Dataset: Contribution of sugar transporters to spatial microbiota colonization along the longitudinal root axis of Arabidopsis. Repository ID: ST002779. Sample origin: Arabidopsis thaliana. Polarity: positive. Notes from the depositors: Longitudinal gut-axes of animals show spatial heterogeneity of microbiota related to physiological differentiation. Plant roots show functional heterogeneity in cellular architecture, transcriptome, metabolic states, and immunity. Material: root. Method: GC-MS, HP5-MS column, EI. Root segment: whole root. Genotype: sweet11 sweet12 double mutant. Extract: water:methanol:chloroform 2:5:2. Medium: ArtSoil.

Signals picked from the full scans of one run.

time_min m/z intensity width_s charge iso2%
17.39 498.2 2.5e3 1 1 21
17.39 117.0 9.4e3 2 1 -
17.39 116.0 4.7e3 2 - -
17.39 206.1 2.5e3 2 - -
17.39 101.0 2.5e3 3 - -
17.39 161.0 2.5e3 2 - -
17.55 393.1 3.1e3 1 1 22
17.56 203.1 3.2e3 2 - -
17.57 85.0 3.8e3 2 - -
17.58 98.0 4.7e3 2 - -
17.62 290.1 1.6e4 3 1 14
17.62 319.2 6.7e3 3 1 21
17.62 205.1 6.0e3 3 - -
17.62 253.0 3.1e3 3 - -
17.63 342.1 4.8e3 2 1 20
17.63 156.0 2.8e3 2 - -
17.69 221.1 1.3e4 2 1 13
17.69 159.0 2.6e3 2 - -
17.69 204.1 6.2e3 3 - -
17.69 295.1 6.1e3 2 1 18
17.69 281.0 5.0e3 2 1 -
17.69 369.1 4.4e3 2 1 25
17.72 245.1 3.0e3 2 - -
17.72 319.1 2.6e3 3 - -
17.79 355.3 4.0e3 2 1 -
17.80 204.1 1.1e4 3 - -
17.83 217.1 2.2e4 3 - -
17.83 218.1 6.3e3 3 - -
17.83 459.2 3.4e3 2 1 -
17.83 219.1 3.1e3 3 - -
17.83 211.0 2.7e3 2 - -
17.83 129.0 8.3e3 3 - -
17.83 89.0 2.9e3 3 - -
17.84 387.1 2.1e4 2 1 22
17.84 357.1 8.1e3 2 1 25
17.84 160.0 6.4e3 2 - -
17.84 157.0 4.8e3 2 - -
17.84 314.1 3.7e3 2 - -
17.84 471.2 3.6e3 1 1 28
17.84 101.0 3.1e3 4 - -
